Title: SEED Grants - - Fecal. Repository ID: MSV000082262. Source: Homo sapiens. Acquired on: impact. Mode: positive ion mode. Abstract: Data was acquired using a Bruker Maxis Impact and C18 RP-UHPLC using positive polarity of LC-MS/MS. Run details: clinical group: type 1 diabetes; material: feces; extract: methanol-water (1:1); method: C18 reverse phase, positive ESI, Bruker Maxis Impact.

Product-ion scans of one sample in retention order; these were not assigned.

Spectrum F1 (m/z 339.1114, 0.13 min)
peak_mz: [105.0341, 163.0750, 197.0079, 198.9955, 215.0215, 233.9658, 234.8993, 258.9644, 259.9744, 269.9240, 276.9691, 290.8969, 308.9076, 313.9270, 337.0516, 337.1056, 337.1996]
RelativeIntensity: [9, 11, 5, 7, 3, 6, 4, 21, 3, 3, 5, 6, 6, 4, 3, 100, 4]

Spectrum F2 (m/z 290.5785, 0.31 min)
peak_mz: [98.9756, 110.9750, 119.0180, 127.0391, 128.0233, 128.9861, 140.0241, 146.0238, 146.9979, 155.0295, 158.9972, 161.0302, 164.0344, 170.0339, 170.9969, 177.0085, 189.0078, 191.0400, 200.0449, 201.0078, 219.0177, 237.0287]
RelativeIntensity: [47, 28, 36, 26, 39, 24, 22, 35, 23, 71, 51, 45, 24, 33, 35, 45, 53, 68, 100, 41, 51, 31]

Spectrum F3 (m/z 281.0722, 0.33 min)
peak_mz: [84.0802, 97.0273, 98.9755, 101.0606, 112.0761, 116.9867, 127.0396, 128.9862, 130.0865, 142.0857, 155.0224, 158.9988, 161.0699, 173.0305, 177.0078, 189.0079, 196.0958, 198.1136, 216.1234, 244.1189, 262.1296, 263.1336]
RelativeIntensity: [17, 19, 16, 16, 30, 20, 17, 16, 29, 18, 16, 16, 19, 20, 31, 17, 16, 37, 100, 66, 89, 17]

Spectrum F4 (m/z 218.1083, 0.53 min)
peak_mz: [77.0382, 84.0805, 98.9776, 105.0340, 106.0382, 113.0574, 116.1060, 116.9990, 141.0238, 147.0338, 160.9896, 163.0298, 173.0131, 174.9846, 177.0518, 179.0029, 187.0294, 197.0130, 198.0180, 198.9961, 215.0226, 218.1087]
RelativeIntensity: [16, 9, 9, 89, 10, 9, 12, 14, 11, 22, 26, 12, 18, 13, 11, 33, 16, 59, 12, 35, 100, 46]

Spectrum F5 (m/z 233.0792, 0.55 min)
peak_mz: [77.0372, 84.0815, 84.9595, 98.9782, 105.0331, 131.0023, 133.0737, 137.0120, 157.0186, 159.0354, 160.9906, 161.0141, 170.9636, 173.0166, 179.0011, 179.0592, 197.0166, 198.9323, 214.1440, 215.0244, 216.9370, 231.0852]
RelativeIntensity: [36, 34, 40, 36, 63, 28, 34, 32, 28, 45, 32, 66, 28, 35, 47, 31, 34, 97, 32, 100, 91, 44]

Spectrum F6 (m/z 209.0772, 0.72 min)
peak_mz: [84.9596, 95.0473, 105.0344, 124.9876, 127.0071, 133.0176, 137.0364, 138.9640, 140.9819, 141.0212, 147.0686, 149.0603, 156.9756, 158.9907, 166.9627, 174.9848, 175.9877, 176.9854, 184.9699, 187.0289, 189.0437, 205.0402]
RelativeIntensity: [9, 10, 100, 6, 7, 7, 10, 12, 12, 6, 7, 60, 21, 13, 7, 71, 7, 10, 17, 7, 8, 9]

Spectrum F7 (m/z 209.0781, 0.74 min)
peak_mz: [95.0490, 100.0756, 105.0347, 111.0941, 115.0080, 133.0201, 137.0238, 138.9639, 141.0192, 145.0166, 149.0599, 156.9733, 158.9902, 159.0332, 162.0554, 163.0301, 174.9859, 177.0489, 184.9688, 187.0267, 197.0151, 205.0388]
RelativeIntensity: [13, 7, 100, 6, 7, 13, 12, 10, 7, 7, 68, 17, 8, 14, 7, 7, 53, 6, 39, 6, 8, 9]

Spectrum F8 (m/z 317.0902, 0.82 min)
peak_mz: [105.0337, 106.0383, 141.0220, 149.0604, 150.0639, 159.0328, 167.0023, 177.0455, 185.0133, 189.0423, 203.0244, 204.0269, 205.0573, 207.0536, 211.0909, 221.0342, 229.1033, 255.0803]
RelativeIntensity: [40, 2, 5, 100, 8, 7, 6, 4, 14, 3, 26, 2, 4, 5, 3, 23, 4, 5]

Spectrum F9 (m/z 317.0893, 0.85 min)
peak_mz: [95.0483, 105.0337, 106.0363, 141.0224, 149.0601, 150.0633, 159.0337, 167.0024, 177.0452, 185.0132, 203.0243, 205.0369, 207.0535, 221.0352, 229.1052, 255.0773]
RelativeIntensity: [2, 45, 3, 5, 100, 10, 3, 3, 3, 8, 17, 2, 2, 12, 2, 2]

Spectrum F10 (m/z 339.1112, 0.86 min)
peak_mz: [105.0342, 153.0562, 157.0847, 163.0766, 185.0131, 189.0450, 191.0288, 203.0218, 207.0598, 209.0764, 215.0247, 217.0113, 221.0318, 239.0245, 242.0150, 245.0354, 257.0317, 258.9625, 275.0426, 303.9849, 337.1058, 339.1100]
RelativeIntensity: [9, 4, 24, 6, 7, 5, 6, 10, 7, 4, 8, 4, 4, 5, 6, 5, 5, 13, 4, 5, 100, 5]

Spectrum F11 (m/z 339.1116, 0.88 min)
peak_mz: [105.0342, 157.0835, 163.0761, 169.0163, 179.0024, 179.0626, 183.1001, 198.9995, 205.0377, 207.0576, 209.0768, 215.0220, 217.0053, 217.0773, 235.0873, 248.0208, 257.0354, 258.9639, 276.9723, 303.9807, 337.1061, 339.1088]
RelativeIntensity: [10, 11, 9, 5, 5, 4, 21, 7, 7, 5, 5, 4, 6, 9, 4, 4, 8, 10, 4, 4, 100, 6]

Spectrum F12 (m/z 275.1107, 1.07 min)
peak_mz: [105.0315, 127.0520, 149.0572, 158.9288, 173.0432, 177.0349, 181.0449, 191.0259, 191.0574, 198.9306, 205.0370, 216.9415, 217.0718, 217.1035, 231.0807, 234.9521, 235.9497, 236.9477, 252.9625, 253.9614, 259.1153, 275.1115]
RelativeIntensity: [3, 3, 3, 5, 3, 5, 3, 3, 3, 13, 4, 13, 4, 7, 5, 100, 8, 8, 46, 6, 10, 24]

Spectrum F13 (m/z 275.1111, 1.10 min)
peak_mz: [84.9579, 105.0337, 155.0021, 158.9287, 176.9410, 191.0268, 197.0137, 198.9331, 215.0621, 216.9404, 217.0768, 217.1035, 217.9405, 230.9330, 234.9521, 235.9513, 236.9532, 250.9411, 252.9632, 258.9694, 259.1148, 275.1114]
RelativeIntensity: [3, 4, 4, 5, 3, 3, 3, 8, 4, 15, 4, 3, 3, 4, 100, 12, 3, 3, 30, 3, 7, 26]

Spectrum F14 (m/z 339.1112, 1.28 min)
peak_mz: [105.0347, 123.0456, 139.0359, 163.0332, 163.0748, 181.0515, 181.0832, 183.0994, 197.0126, 199.0002, 199.0668, 215.0224, 227.0202, 229.0387, 233.9661, 247.0492, 252.9145, 258.9630, 276.9760, 285.0643, 290.8986, 337.1064]
RelativeIntensity: [10, 3, 4, 3, 8, 3, 9, 17, 3, 4, 3, 7, 7, 6, 3, 5, 4, 17, 5, 3, 3, 100]

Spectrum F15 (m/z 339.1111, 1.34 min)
peak_mz: [105.0342, 109.1012, 139.0404, 163.0752, 181.0861, 183.1014, 197.0113, 198.9967, 205.0736, 207.0699, 215.0247, 217.0085, 217.0724, 229.0397, 247.0531, 258.9621, 259.9675, 276.9726, 305.1888, 308.9100, 337.1049, 339.1120]
RelativeIntensity: [14, 4, 4, 7, 9, 8, 4, 4, 3, 3, 4, 5, 4, 4, 4, 13, 4, 5, 4, 4, 100, 5]

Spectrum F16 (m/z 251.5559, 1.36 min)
peak_mz: [105.0357, 110.9754, 123.0427, 139.0389, 146.9949, 174.9857, 179.0016, 183.0325, 184.0059, 185.0477, 197.0119, 198.9308, 203.0601, 209.0095, 215.0231, 216.9411, 227.0226, 229.0413, 234.9520, 235.9506, 236.9509, 245.0355]
RelativeIntensity: [5, 6, 4, 17, 5, 7, 5, 6, 5, 10, 8, 12, 5, 4, 5, 19, 10, 6, 100, 5, 8, 4]

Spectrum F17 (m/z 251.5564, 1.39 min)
peak_mz: [110.9767, 123.0448, 128.9884, 132.0805, 139.0377, 146.9977, 147.0469, 169.0191, 174.9829, 179.0051, 181.0203, 198.9335, 201.0123, 203.0595, 209.0088, 215.0259, 216.9415, 227.0209, 229.0355, 234.9524, 235.9529, 245.0353]
RelativeIntensity: [6, 7, 8, 3, 15, 8, 5, 4, 7, 5, 5, 7, 4, 4, 4, 9, 15, 7, 4, 100, 4, 6]

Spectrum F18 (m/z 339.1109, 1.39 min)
peak_mz: [105.0341, 139.0383, 163.0753, 171.0008, 181.0822, 183.0983, 198.9943, 215.0235, 215.0630, 225.1148, 257.0363, 258.9629, 261.0657, 276.9754, 290.8997, 337.1047]
RelativeIntensity: [8, 5, 10, 3, 7, 5, 3, 3, 3, 3, 4, 11, 3, 5, 5, 100]

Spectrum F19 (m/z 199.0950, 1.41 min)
peak_mz: [95.0493, 105.0397, 106.9918, 116.9748, 120.9540, 125.0028, 138.9608, 151.0431, 155.9911, 156.9696, 158.9694, 174.0036, 174.9832, 175.9808, 176.9805, 192.9864, 194.9908, 197.0163]
RelativeIntensity: [7, 10, 8, 6, 5, 9, 16, 5, 4, 15, 23, 6, 100, 7, 62, 13, 26, 8]

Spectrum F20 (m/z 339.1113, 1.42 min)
peak_mz: [105.0349, 139.0385, 163.0767, 181.0880, 183.1033, 198.9969, 215.0227, 217.0764, 258.9645, 290.8961, 337.1051]
RelativeIntensity: [16, 8, 7, 7, 6, 5, 9, 5, 14, 6, 100]

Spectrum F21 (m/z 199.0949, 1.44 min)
peak_mz: [84.9612, 91.0537, 105.0439, 106.0400, 116.9799, 120.9529, 125.0022, 133.0313, 138.9624, 140.9620, 141.0211, 152.9520, 156.9729, 158.9715, 170.9670, 174.9848, 175.9773, 176.9813, 177.9766, 192.9865, 194.9930, 197.0147]
RelativeIntensity: [5, 5, 20, 5, 6, 5, 6, 4, 19, 5, 5, 5, 21, 29, 5, 100, 8, 49, 5, 7, 21, 10]

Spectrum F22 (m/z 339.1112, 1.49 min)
peak_mz: [105.0348, 139.0377, 163.0762, 181.0866, 183.0312, 197.0149, 215.0240, 230.9317, 234.9564, 257.0712, 258.9643, 276.9732, 303.0489, 308.9058, 321.0578, 337.1076, 339.1082]
RelativeIntensity: [11, 6, 8, 5, 3, 4, 7, 5, 4, 4, 15, 4, 4, 6, 5, 100, 6]

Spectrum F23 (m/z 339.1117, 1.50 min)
peak_mz: [105.0353, 139.0389, 163.0750, 181.0299, 181.0515, 197.0009, 201.0438, 215.0238, 233.9685, 248.9427, 258.9611, 260.9623, 263.0177, 295.9161, 303.0468, 314.9310, 321.0592, 337.1058, 337.2001]
RelativeIntensity: [13, 5, 6, 4, 6, 3, 4, 8, 5, 4, 12, 4, 3, 4, 6, 4, 5, 100, 5]

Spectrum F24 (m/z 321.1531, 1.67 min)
peak_mz: [105.0342, 158.9969, 181.0504, 183.0380, 197.0115, 215.0223, 221.0936, 230.9278, 239.0623, 245.0833, 248.9433, 266.9547, 277.1306, 303.1427, 304.1443, 319.1373, 321.1541]
RelativeIntensity: [5, 4, 6, 4, 5, 12, 4, 5, 4, 5, 4, 5, 5, 100, 9, 16, 33]

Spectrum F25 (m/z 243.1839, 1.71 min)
peak_mz: [79.0545, 81.0701, 84.0819, 84.9602, 95.0847, 98.9771, 102.0910, 105.0357, 123.1159, 128.1072, 145.0188, 155.0397, 165.0457, 173.0138, 181.0463, 191.0589, 197.0148, 213.0438, 215.0238, 217.0746, 219.0555, 234.9510]
RelativeIntensity: [6, 21, 20, 5, 11, 9, 100, 13, 31, 13, 7, 9, 6, 5, 17, 7, 8, 7, 8, 9, 6, 10]

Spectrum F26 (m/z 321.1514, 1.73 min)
peak_mz: [179.0029, 181.0467, 197.0143, 215.0258, 217.0366, 217.0742, 225.0565, 230.9353, 248.9450, 266.9547, 275.1125, 303.1427, 304.1469, 319.1379, 321.1550]
RelativeIntensity: [6, 6, 11, 10, 9, 6, 5, 7, 8, 9, 6, 100, 9, 31, 40]

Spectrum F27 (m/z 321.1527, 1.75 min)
peak_mz: [105.0381, 173.0523, 179.0040, 197.0126, 199.0678, 215.0244, 215.0604, 217.0177, 217.0409, 221.0903, 230.9328, 235.0485, 235.0854, 248.9413, 260.9147, 266.9521, 303.1411, 304.1462, 319.1414, 321.1523]
RelativeIntensity: [6, 6, 6, 6, 5, 12, 6, 6, 8, 6, 6, 9, 6, 9, 5, 8, 100, 9, 36, 41]

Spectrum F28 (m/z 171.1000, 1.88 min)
peak_mz: [68.9970, 78.9977, 85.0289, 88.9515, 97.0300, 105.0448, 109.0283, 111.0078, 111.0428, 112.0098, 115.0548, 122.0199, 124.0148, 126.0315, 127.0397, 141.0554]
RelativeIntensity: [11, 5, 5, 5, 6, 7, 6, 100, 6, 6, 4, 5, 6, 24, 6, 28]

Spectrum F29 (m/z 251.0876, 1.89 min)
peak_mz: [84.9570, 105.0358, 116.9861, 137.0597, 151.0357, 165.9907, 174.9834, 181.0401, 185.0376, 197.0131, 198.9313, 203.0230, 215.0253, 216.0326, 216.9406, 219.0571, 234.9525, 235.9526, 246.0049]
RelativeIntensity: [5, 6, 3, 3, 2, 3, 5, 4, 3, 3, 11, 2, 7, 3, 13, 3, 100, 8, 3]

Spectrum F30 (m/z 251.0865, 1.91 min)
peak_mz: [97.0648, 143.0423, 163.0306, 166.1210, 174.9851, 182.9982, 185.0140, 191.9401, 197.0119, 198.9312, 215.0227, 215.0624, 216.9399, 217.0389, 219.0199, 234.9516, 235.9521, 236.9427, 239.9291]
RelativeIntensity: [3, 3, 4, 3, 5, 6, 3, 3, 10, 7, 12, 4, 12, 4, 3, 100, 7, 3, 3]

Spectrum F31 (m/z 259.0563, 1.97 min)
peak_mz: [105.0321, 171.0327, 173.0485, 181.0194, 197.0145, 198.9323, 198.9977, 199.0295, 212.9210, 215.0254, 216.9412, 217.0381, 218.0462, 230.9327, 234.9520, 235.0501, 235.9496, 236.9479, 241.0386, 248.9422, 252.9608, 254.9604]
RelativeIntensity: [18, 9, 7, 11, 14, 12, 17, 28, 12, 12, 20, 68, 7, 20, 100, 39, 10, 12, 7, 14, 35, 12]

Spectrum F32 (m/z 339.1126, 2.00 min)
peak_mz: [105.0346, 116.9944, 137.0569, 163.0748, 179.0017, 199.0338, 203.0588, 211.0633, 215.0662, 217.0397, 221.0758, 233.9690, 235.0494, 258.9630, 276.9765, 296.9195, 305.0522, 308.9108, 337.0531, 337.1057, 339.1087]
RelativeIntensity: [14, 3, 4, 10, 4, 4, 4, 4, 3, 5, 4, 3, 5, 14, 4, 4, 4, 5, 4, 100, 5]

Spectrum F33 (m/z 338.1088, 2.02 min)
peak_mz: [179.0060, 197.0117, 215.0287, 217.0377, 219.0568, 235.0505, 258.9614, 260.9619, 277.9644, 285.0606, 294.9185, 305.0616, 308.9091, 310.9182, 312.9307, 338.1100]
RelativeIntensity: [13, 9, 27, 11, 10, 12, 30, 9, 10, 16, 53, 10, 15, 11, 30, 100]

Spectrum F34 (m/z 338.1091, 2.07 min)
peak_mz: [84.9602, 105.0324, 137.0617, 203.0567, 215.0255, 217.0079, 233.9678, 258.9644, 276.9745, 294.9222, 308.9092, 312.9311, 338.1103]
RelativeIntensity: [11, 17, 11, 11, 15, 9, 11, 34, 14, 43, 22, 41, 100]

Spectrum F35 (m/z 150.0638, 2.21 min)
peak_mz: [77.0405, 91.0562, 95.0499, 105.0343, 106.0403]
RelativeIntensity: [13, 6, 26, 100, 5]

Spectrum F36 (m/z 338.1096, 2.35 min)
peak_mz: [105.0355, 148.0750, 179.0032, 181.0526, 197.0127, 215.0226, 233.9651, 239.9382, 243.0589, 258.9593, 259.0490, 261.0336, 276.9047, 294.9196, 296.9132, 304.1453, 312.9292, 338.1091]
RelativeIntensity: [19, 17, 16, 21, 16, 22, 15, 13, 13, 32, 17, 12, 13, 38, 12, 14, 47, 100]

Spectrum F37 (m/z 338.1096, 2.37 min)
peak_mz: [105.0317, 148.0764, 149.0133, 163.0810, 179.0709, 181.0502, 189.0384, 198.9990, 215.0265, 219.0589, 233.9672, 258.9662, 261.0659, 267.0536, 290.9004, 291.0367, 294.9189, 295.9195, 303.1443, 304.1416, 312.9298, 338.1083]
RelativeIntensity: [15, 25, 14, 18, 18, 26, 15, 20, 35, 32, 18, 61, 25, 16, 15, 16, 53, 15, 26, 32, 40, 100]

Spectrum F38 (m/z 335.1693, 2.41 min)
peak_mz: [105.0347, 137.0604, 149.0601, 150.0674, 158.9301, 167.0730, 179.0054, 181.0518, 197.0524, 198.9983, 201.0466, 215.0254, 219.0568, 232.9300, 233.0466, 250.9396, 258.9670, 294.9228, 303.1436, 304.1454, 312.9326, 335.1703]
RelativeIntensity: [13, 4, 16, 7, 6, 13, 4, 12, 3, 4, 4, 7, 4, 5, 3, 5, 12, 13, 100, 7, 10, 26]

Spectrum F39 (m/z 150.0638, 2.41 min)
peak_mz: [77.0394, 95.0494, 105.0356, 106.0367, 107.0455]
RelativeIntensity: [26, 31, 100, 8, 6]

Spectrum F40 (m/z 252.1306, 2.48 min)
peak_mz: [102.0917, 105.0334, 107.0594, 108.0678, 116.1084, 121.0771, 122.0857, 126.0817, 139.0905, 149.1082, 174.9879, 191.1557, 198.9325, 201.0045, 209.1660, 216.9425, 219.1501, 220.1539, 234.9534, 237.1608, 238.1598, 252.1293]
RelativeIntensity: [9, 4, 13, 20, 5, 16, 6, 4, 4, 5, 4, 54, 6, 4, 9, 5, 100, 9, 60, 57, 4, 10]

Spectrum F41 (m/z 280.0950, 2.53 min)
peak_mz: [92.0499, 93.0540, 95.0608, 107.0611, 108.0448, 109.0481, 110.0603, 122.0723, 123.0783, 124.0876, 125.0711, 125.0904, 153.0559, 156.0127, 157.0156, 185.0817, 186.0345, 204.0455, 205.0478, 213.1150, 265.1557, 280.0960]
RelativeIntensity: [39, 3, 5, 3, 58, 5, 5, 7, 4, 100, 5, 11, 4, 46, 4, 4, 15, 59, 7, 17, 3, 4]

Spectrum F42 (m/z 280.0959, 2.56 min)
peak_mz: [92.0500, 93.0548, 95.0607, 107.0615, 108.0451, 109.0481, 110.0608, 120.0569, 122.0722, 123.0793, 124.0878, 125.0728, 125.0906, 156.0129, 157.0154, 186.0348, 204.0454, 205.0485, 206.0440, 213.1151, 214.1177, 280.0967]
RelativeIntensity: [37, 5, 5, 3, 60, 6, 6, 3, 10, 4, 100, 4, 9, 44, 4, 13, 57, 6, 2, 21, 3, 3]

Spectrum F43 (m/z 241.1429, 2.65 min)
peak_mz: [97.0280, 98.9768, 105.0348, 109.0658, 110.9743, 111.0326, 126.0560, 127.0591, 128.9875, 146.9983, 153.0227, 165.0108, 181.0549, 197.0489, 199.0679, 203.0610, 215.0600, 217.0780, 225.0483, 233.0689, 235.0863, 241.1438]
RelativeIntensity: [5, 9, 13, 5, 18, 11, 100, 16, 24, 13, 7, 7, 9, 6, 18, 7, 7, 35, 10, 8, 7, 47]

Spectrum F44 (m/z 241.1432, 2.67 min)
peak_mz: [98.9767, 99.0440, 105.0344, 107.0854, 110.9775, 111.0315, 123.0826, 126.0562, 127.0572, 128.9870, 146.9977, 153.0213, 171.0363, 181.0550, 197.0480, 199.0653, 215.0596, 217.0776, 225.0470, 233.0698, 239.1315, 241.1441]
RelativeIntensity: [9, 5, 16, 4, 8, 7, 6, 100, 6, 9, 7, 5, 5, 5, 4, 14, 9, 18, 7, 15, 5, 26]

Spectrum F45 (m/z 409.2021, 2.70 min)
peak_mz: [233.0761, 345.1903, 347.1704, 391.1970, 392.1995, 393.2009, 407.1914, 409.2016]
RelativeIntensity: [2, 3, 5, 92, 18, 4, 41, 100]

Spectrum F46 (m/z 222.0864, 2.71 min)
peak_mz: [95.0613, 96.0692, 98.9748, 105.0365, 109.0756, 110.0859, 120.0820, 121.0885, 143.0029, 148.0758, 151.0785, 158.9717, 165.1402, 174.9888, 176.1440, 179.1555, 184.9733, 204.1385, 206.1182, 207.1510, 215.0219, 217.0749]
RelativeIntensity: [7, 25, 4, 3, 11, 3, 4, 3, 3, 3, 3, 3, 3, 8, 3, 28, 4, 7, 4, 100, 4, 5]

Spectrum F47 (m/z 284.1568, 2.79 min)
peak_mz: [84.9613, 105.0359, 107.0486, 143.0957, 145.0544, 153.1415, 163.0760, 167.0715, 169.0550, 173.0494, 180.0789, 197.0131, 202.1072, 215.0268, 215.0613, 217.0760, 233.0748, 234.9506, 265.1435, 266.1472, 282.1384, 284.1591]
RelativeIntensity: [6, 5, 10, 10, 5, 5, 7, 31, 5, 5, 5, 5, 11, 8, 12, 6, 23, 5, 100, 18, 7, 43]

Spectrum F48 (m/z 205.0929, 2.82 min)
peak_mz: [84.9602, 98.9894, 100.9921, 113.0350, 116.9986, 119.0025, 124.9927, 126.0449, 137.0127, 139.0536, 143.0030, 145.0190, 148.0579, 161.0146, 161.0659, 163.0293, 174.9865, 181.0403, 183.0795, 184.9700, 189.0431, 205.0934]
RelativeIntensity: [25, 10, 42, 11, 12, 43, 9, 38, 27, 28, 12, 43, 18, 9, 73, 100, 17, 71, 20, 10, 19, 11]

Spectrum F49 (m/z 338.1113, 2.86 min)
peak_mz: [105.0349, 137.1086, 150.0600, 179.0010, 181.0516, 193.1358, 195.0558, 197.0135, 201.0464, 215.0296, 235.1476, 237.0313, 255.0603, 257.0845, 258.9647, 263.1043, 294.9221, 312.9344, 319.1691, 321.1759, 323.1929, 338.1103]
RelativeIntensity: [21, 17, 15, 16, 44, 18, 13, 19, 14, 23, 20, 16, 15, 15, 28, 15, 24, 33, 16, 14, 14, 100]

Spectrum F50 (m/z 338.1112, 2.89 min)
peak_mz: [98.9748, 105.0341, 181.0517, 192.1077, 193.0887, 197.0136, 215.0189, 219.0194, 237.0300, 247.1078, 253.0461, 258.9647, 259.0918, 291.0497, 294.9245, 308.9059, 312.9326, 319.1727, 321.1865, 323.1917, 336.1909, 338.1123]
RelativeIntensity: [17, 35, 90, 14, 17, 19, 17, 22, 18, 13, 23, 32, 17, 15, 45, 13, 20, 17, 19, 13, 17, 100]

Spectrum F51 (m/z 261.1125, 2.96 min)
peak_mz: [105.0341, 139.0071, 141.0265, 153.0238, 157.0199, 159.0338, 171.0362, 175.0724, 189.0453, 193.0401, 195.0344, 203.0580, 209.0756, 213.0455, 215.0240, 217.0733, 219.0630, 231.0567, 232.0594, 237.0718, 249.0705, 261.1144]
RelativeIntensity: [12, 13, 11, 13, 22, 11, 12, 13, 11, 29, 22, 10, 10, 60, 12, 10, 22, 100, 10, 10, 23, 11]

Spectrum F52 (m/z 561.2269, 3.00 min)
peak_mz: [213.0460, 231.0567, 232.0602, 249.0675, 250.0706, 337.1087, 387.1365, 388.1397, 389.1440, 405.1466]
RelativeIntensity: [11, 41, 4, 77, 7, 2, 100, 19, 4, 6]

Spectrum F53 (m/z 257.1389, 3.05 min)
peak_mz: [105.0352, 111.0813, 151.0213, 160.9956, 163.1122, 165.1386, 179.0030, 181.0544, 197.0148, 197.0509, 199.0672, 215.0250, 215.0599, 217.0779, 218.0807, 233.0735, 234.9563, 235.0877, 236.0930, 236.9561, 252.9650, 257.1408]
RelativeIntensity: [19, 4, 6, 6, 4, 4, 9, 9, 12, 4, 40, 12, 14, 100, 4, 19, 15, 54, 5, 6, 5, 16]

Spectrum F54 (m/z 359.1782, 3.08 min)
peak_mz: [181.0563, 199.0669, 200.0715, 215.0617, 217.0773, 218.0811, 233.0727, 235.0882, 236.0912, 237.0922, 253.0981]
RelativeIntensity: [7, 32, 2, 9, 82, 7, 16, 100, 7, 2, 3]

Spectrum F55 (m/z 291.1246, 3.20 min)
peak_mz: [84.9603, 98.9768, 105.0372, 109.1024, 125.0631, 145.0520, 149.0618, 155.1094, 160.9939, 173.0119, 173.1188, 179.0038, 181.0502, 197.0152, 215.0257, 216.0306, 233.0381, 243.0953, 247.0903, 261.1019, 264.0890, 291.1232]
RelativeIntensity: [8, 10, 9, 18, 9, 8, 7, 14, 18, 8, 9, 49, 12, 68, 100, 8, 8, 13, 9, 21, 8, 40]

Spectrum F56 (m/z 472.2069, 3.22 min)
peak_mz: [157.0777, 158.0868, 171.0936, 197.1086, 225.1045, 229.0777, 233.0828, 240.1662, 247.0912, 267.1618, 275.0848, 293.0955, 390.2316, 391.2358, 408.2445, 409.2467, 426.2016, 427.2083, 454.1961, 455.1979, 456.1955, 472.2071]
RelativeIntensity: [2, 6, 6, 2, 3, 2, 1, 1, 3, 1, 3, 2, 6, 2, 5, 2, 4, 1, 49, 15, 3, 100]

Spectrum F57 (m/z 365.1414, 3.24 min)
peak_mz: [159.0828, 163.1151, 167.0731, 181.0522, 181.0874, 182.0581, 215.0665, 227.0642, 229.0784, 231.0942, 243.1029, 247.0918, 249.1135, 251.0919, 275.0830, 285.1081, 347.2038, 349.1689, 349.2075, 363.1458, 363.1914, 365.1414]
RelativeIntensity: [6, 6, 24, 27, 6, 7, 6, 7, 14, 10, 7, 29, 14, 9, 20, 7, 7, 8, 12, 9, 13, 100]

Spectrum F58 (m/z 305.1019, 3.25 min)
peak_mz: [98.9766, 116.9895, 128.9887, 151.0408, 153.0566, 159.0815, 181.0509, 182.0575, 189.0918, 211.0673, 213.0815, 217.0768, 219.0190, 229.0795, 231.0936, 235.0933, 237.0326, 247.0880, 248.0925, 249.1167, 275.0856, 289.1493]
RelativeIntensity: [13, 13, 17, 17, 14, 13, 73, 19, 16, 14, 13, 22, 14, 58, 49, 15, 14, 100, 15, 23, 17, 16]

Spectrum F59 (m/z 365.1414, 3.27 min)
peak_mz: [105.0348, 137.0962, 162.0660, 167.0722, 181.0520, 188.0801, 197.0169, 205.1377, 215.0264, 218.0849, 219.0191, 219.1058, 241.0829, 243.1057, 249.1173, 259.0866, 349.1630, 349.2090, 351.2145, 363.1381, 363.1939, 365.1423]
RelativeIntensity: [8, 7, 6, 9, 47, 6, 6, 6, 6, 6, 6, 8, 6, 5, 11, 7, 9, 13, 6, 13, 9, 100]

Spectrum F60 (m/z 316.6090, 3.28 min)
peak_mz: [98.9764, 105.0350, 106.0378, 107.0514, 110.9778, 116.9875, 128.9879, 146.9989, 149.0618, 150.0651, 151.0414, 158.9991, 159.0830, 167.0733, 181.0528, 187.0788, 209.0473, 219.1068, 229.0793, 231.1036, 247.0879, 249.1153]
RelativeIntensity: [17, 41, 3, 3, 7, 5, 5, 8, 100, 9, 5, 4, 8, 15, 15, 9, 3, 4, 4, 4, 4, 11]
